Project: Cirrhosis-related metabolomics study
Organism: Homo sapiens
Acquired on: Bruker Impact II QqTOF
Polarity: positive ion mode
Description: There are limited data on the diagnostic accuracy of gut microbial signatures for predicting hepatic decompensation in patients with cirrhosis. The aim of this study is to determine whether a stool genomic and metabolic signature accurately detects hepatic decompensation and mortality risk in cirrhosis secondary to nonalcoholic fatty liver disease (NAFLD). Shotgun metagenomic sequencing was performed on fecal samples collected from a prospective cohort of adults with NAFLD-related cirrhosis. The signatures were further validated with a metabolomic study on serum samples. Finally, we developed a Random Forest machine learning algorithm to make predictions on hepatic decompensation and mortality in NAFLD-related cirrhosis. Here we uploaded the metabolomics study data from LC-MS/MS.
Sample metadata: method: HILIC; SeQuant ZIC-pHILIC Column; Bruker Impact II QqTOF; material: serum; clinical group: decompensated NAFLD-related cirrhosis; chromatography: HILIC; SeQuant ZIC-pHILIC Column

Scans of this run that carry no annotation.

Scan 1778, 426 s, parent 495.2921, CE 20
86.099 52
104.110 879
105.114 45
155.014 20
184.078 999
185.081 55
313.278 30
337.279 28
478.336 97

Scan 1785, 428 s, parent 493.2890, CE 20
86.099 36
104.110 838
184.078 999
185.082 33
188.076 24
247.150 40
258.113 29
313.280 22
337.280 32
478.336 85

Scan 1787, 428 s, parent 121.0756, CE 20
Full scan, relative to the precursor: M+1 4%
79.053 999

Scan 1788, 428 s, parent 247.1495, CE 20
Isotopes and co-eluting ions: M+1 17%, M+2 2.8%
97.032 79
115.055 98
118.069 249
126.059 41
133.054 29
142.069 34
144.085 247
146.064 871
147.067 76
157.065 32
170.066 69
188.075 999
189.079 144
247.150 47

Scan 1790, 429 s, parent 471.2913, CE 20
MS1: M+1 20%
155.015 538
313.280 999
314.283 242
393.247 950
394.250 282

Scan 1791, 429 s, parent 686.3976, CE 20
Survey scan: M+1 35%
184.077 654
414.307 821
432.321 999

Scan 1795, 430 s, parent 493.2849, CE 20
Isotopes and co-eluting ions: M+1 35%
86.099 53
104.111 951
105.114 26
125.005 26
155.015 32
184.078 999
185.081 27
188.074 68
247.150 91
313.280 36
337.279 52
417.245 43
478.336 79
493.289 41

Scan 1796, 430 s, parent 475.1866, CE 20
475.179 999

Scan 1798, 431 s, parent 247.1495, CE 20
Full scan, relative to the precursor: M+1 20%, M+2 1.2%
97.032 48
115.054 48
118.069 237
119.073 20
142.069 25
143.077 58
144.085 227
145.087 25
146.064 812
147.067 82
170.065 68
188.075 999
189.078 136
247.148 38

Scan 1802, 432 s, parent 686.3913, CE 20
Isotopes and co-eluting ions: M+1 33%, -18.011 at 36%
184.079 801
414.309 615
432.316 999

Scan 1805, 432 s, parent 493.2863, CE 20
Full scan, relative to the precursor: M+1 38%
86.100 69
104.111 879
105.114 29
184.078 999
185.081 25
188.075 77
247.150 142
248.153 30
258.115 24
313.281 31
337.280 35
417.250 24
478.336 101
493.289 65

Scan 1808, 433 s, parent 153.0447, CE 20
110.038 999
137.049 572
153.045 598

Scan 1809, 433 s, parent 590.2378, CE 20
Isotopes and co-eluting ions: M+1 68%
475.179 999
476.180 240

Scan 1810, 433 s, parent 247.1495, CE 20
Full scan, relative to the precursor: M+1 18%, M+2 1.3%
115.055 33
117.074 24
118.069 262
119.072 23
142.068 35
143.077 40
144.085 220
145.088 26
146.064 817
147.067 89
170.064 81
188.075 999
189.078 123
247.150 33

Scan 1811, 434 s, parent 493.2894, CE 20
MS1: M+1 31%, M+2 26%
86.099 48
104.110 972
105.113 32
155.015 37
184.078 999
185.081 31
188.075 118
247.149 209
258.117 37
313.279 37
337.280 40
417.247 34
478.338 109
493.289 83

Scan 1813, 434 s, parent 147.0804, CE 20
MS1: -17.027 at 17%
118.069 999

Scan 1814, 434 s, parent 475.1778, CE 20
475.179 999

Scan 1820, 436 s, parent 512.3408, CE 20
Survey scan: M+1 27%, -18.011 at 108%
104.110 943
184.078 683
414.305 544
510.360 560
512.342 999

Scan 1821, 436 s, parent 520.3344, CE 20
86.099 34
104.110 871
105.114 44
184.078 999
185.082 53
502.342 37
504.352 68

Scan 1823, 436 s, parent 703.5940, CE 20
184.078 999
185.082 96
701.569 168
703.585 452

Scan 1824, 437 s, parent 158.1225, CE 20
158.122 999

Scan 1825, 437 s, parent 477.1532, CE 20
475.181 999
477.160 482

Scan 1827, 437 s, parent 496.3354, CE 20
86.099 56
104.110 923
105.114 48
155.015 21
184.078 999
185.081 57
247.150 32
248.151 22
258.115 34
313.277 22
337.280 27
419.263 22
478.338 70
494.335 56

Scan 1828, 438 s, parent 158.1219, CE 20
158.120 999

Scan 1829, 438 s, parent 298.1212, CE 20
151.091 189
166.076 999

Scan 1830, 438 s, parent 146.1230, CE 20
146.121 999

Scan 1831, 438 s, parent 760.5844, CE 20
184.079 886
299.143 83
475.180 291
758.581 999
760.591 426

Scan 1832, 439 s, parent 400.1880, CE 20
133.065 999

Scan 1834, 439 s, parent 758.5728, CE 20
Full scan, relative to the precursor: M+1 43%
184.078 756
475.177 188
758.581 999

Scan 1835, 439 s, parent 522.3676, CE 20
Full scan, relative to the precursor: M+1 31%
86.100 49
104.110 853
105.113 54
184.078 999
185.082 54
258.115 31
502.334 21
504.355 46
506.370 36
520.347 518
522.362 707

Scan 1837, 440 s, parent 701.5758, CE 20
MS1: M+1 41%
184.078 999
701.568 137

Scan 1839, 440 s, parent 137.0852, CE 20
137.050 999

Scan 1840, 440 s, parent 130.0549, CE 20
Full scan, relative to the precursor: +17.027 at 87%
73.068 898
84.047 999

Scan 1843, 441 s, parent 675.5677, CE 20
184.077 999

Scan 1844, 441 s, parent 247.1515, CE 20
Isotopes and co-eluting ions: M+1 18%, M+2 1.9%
117.073 25
118.069 230
119.073 29
142.069 34
143.077 36
144.085 250
145.088 22
146.064 899
147.068 95
170.065 81
188.075 999
189.079 123
247.149 40

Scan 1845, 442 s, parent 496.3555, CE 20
86.099 52
104.110 868
105.114 41
184.078 999
185.081 66
258.113 26
313.278 24
478.337 85
479.338 23
494.331 61

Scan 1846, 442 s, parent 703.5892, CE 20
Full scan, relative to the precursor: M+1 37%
184.078 999
185.082 62
701.569 113
703.581 354

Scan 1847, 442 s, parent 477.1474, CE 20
475.181 999

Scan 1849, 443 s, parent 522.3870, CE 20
86.100 31
104.110 927
105.114 44
184.078 999
185.081 48
258.116 37
502.337 28
504.351 34
506.371 43
520.348 530

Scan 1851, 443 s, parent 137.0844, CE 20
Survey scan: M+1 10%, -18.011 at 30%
137.050 999

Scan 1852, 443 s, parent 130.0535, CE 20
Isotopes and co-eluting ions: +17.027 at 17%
73.069 213
84.047 999

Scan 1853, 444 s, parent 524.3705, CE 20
86.099 38
104.110 665
105.114 45
184.078 816
185.082 59
504.350 32
506.366 46
522.362 733
524.378 999

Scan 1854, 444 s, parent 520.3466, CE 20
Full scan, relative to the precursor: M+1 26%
86.100 39
104.111 999
105.114 41
184.078 996
185.081 50
502.339 49
504.352 51
520.349 970

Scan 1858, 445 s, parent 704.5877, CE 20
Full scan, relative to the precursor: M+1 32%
184.078 999
185.081 56
701.570 49
702.569 79
704.588 228

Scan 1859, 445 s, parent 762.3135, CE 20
184.078 999
475.176 426
759.582 803
760.593 909
762.311 586

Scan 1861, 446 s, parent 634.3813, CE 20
632.377 999

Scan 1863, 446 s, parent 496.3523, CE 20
86.099 28
104.110 490
105.114 31
184.078 607
185.081 35
258.116 20
313.281 17
478.336 51
479.340 15
494.332 39
496.347 999

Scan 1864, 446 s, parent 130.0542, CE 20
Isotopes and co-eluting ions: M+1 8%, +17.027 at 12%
73.067 121
84.047 999
130.054 120

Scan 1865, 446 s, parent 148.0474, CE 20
72.083 650
84.047 999

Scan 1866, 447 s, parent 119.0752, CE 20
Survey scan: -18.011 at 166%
118.091 999

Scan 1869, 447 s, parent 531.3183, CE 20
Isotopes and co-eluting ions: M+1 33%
531.316 999

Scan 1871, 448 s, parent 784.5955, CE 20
184.077 999
782.580 396
784.589 637

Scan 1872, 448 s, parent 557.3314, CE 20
555.315 999
557.329 954

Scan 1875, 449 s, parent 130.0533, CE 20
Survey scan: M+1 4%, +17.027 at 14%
73.068 48
84.047 999
130.054 109

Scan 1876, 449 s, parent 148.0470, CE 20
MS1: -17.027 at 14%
84.047 999
85.014 440
86.063 349
130.055 482
148.047 279

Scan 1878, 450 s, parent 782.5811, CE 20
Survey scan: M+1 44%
184.078 999
782.577 603

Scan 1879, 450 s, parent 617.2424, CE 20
177.059 999
441.198 395
617.243 938

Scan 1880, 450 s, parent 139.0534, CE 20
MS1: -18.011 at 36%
121.044 999

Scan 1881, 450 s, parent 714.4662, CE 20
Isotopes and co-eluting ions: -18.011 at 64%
184.078 999

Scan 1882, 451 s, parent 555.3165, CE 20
555.321 999

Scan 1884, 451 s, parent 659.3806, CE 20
477.160 999

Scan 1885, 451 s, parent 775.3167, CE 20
772.455 999

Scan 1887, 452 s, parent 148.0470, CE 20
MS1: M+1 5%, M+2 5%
84.047 999
85.014 696
86.063 359
86.994 461
102.040 366
129.070 326
130.054 382
131.020 330
148.047 300

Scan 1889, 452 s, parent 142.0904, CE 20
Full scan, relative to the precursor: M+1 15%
96.085 819
142.091 999

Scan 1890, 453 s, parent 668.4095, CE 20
666.393 598
668.407 999

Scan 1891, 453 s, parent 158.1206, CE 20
98.100 139
158.122 999

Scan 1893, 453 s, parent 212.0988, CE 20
212.099 999

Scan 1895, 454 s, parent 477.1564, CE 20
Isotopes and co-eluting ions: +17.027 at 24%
283.113 676
475.179 996
477.155 999

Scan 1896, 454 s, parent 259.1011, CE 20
84.047 373
130.054 999
131.057 60

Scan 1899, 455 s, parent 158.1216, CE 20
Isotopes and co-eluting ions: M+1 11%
98.100 75
102.058 38
112.116 45
158.122 999

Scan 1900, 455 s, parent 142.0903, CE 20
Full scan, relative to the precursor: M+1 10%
96.084 999
142.090 843

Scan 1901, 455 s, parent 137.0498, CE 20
93.048 549
121.044 881
137.049 999

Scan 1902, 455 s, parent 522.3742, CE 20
86.100 38
104.110 999
105.114 55
184.078 970
185.082 53
258.118 25
504.351 56
506.367 43
520.346 647

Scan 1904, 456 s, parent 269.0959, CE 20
137.050 999
138.052 52

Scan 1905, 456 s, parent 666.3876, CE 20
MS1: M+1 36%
664.379 363
666.392 999

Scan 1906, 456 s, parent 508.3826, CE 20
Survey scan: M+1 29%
104.111 999
184.078 468
508.387 894

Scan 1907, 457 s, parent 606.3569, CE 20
475.176 604
604.341 862
606.352 999

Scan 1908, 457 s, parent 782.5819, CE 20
184.077 999
782.578 737

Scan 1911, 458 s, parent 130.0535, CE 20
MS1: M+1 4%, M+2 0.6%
84.047 999
85.052 40
130.054 85

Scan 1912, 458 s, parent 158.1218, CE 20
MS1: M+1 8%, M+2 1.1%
67.056 22
70.067 26
71.052 18
71.075 20
72.047 13
95.052 20
98.100 66
102.058 37
112.116 45
140.110 14
158.122 999

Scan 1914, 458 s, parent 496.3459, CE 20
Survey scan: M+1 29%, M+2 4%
86.099 36
104.110 587
105.114 31
184.078 666
185.081 36
258.117 14
313.281 16
478.337 50
494.331 34
496.347 999

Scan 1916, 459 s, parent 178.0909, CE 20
132.048 78
134.101 77
178.091 999

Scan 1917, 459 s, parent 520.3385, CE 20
86.099 55
104.110 935
105.113 30
184.078 999
185.080 31
258.117 26
502.338 38
504.353 52
506.366 22
518.327 34

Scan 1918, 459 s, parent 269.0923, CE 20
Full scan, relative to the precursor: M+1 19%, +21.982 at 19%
137.050 999
138.052 52

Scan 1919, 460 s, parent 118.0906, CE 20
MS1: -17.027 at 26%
118.090 999

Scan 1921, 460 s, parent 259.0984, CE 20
84.047 418
130.054 999
131.057 65

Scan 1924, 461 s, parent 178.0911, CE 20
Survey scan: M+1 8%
77.042 53
132.048 118
178.091 999

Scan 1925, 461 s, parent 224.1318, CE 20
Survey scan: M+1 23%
95.053 261
119.053 472
123.048 999
165.058 635
224.131 269

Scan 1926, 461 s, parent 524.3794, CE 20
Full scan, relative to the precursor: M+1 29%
86.099 43
104.110 747
105.113 56
184.078 841
185.082 63
258.116 26
504.348 32
506.365 42
521.348 21
522.362 754
524.378 999

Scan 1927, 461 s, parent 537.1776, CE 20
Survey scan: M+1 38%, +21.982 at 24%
137.050 999
138.053 82
269.094 183
393.248 70

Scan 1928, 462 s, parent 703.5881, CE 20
137.050 51
184.078 999
185.081 66
701.570 142
703.580 428
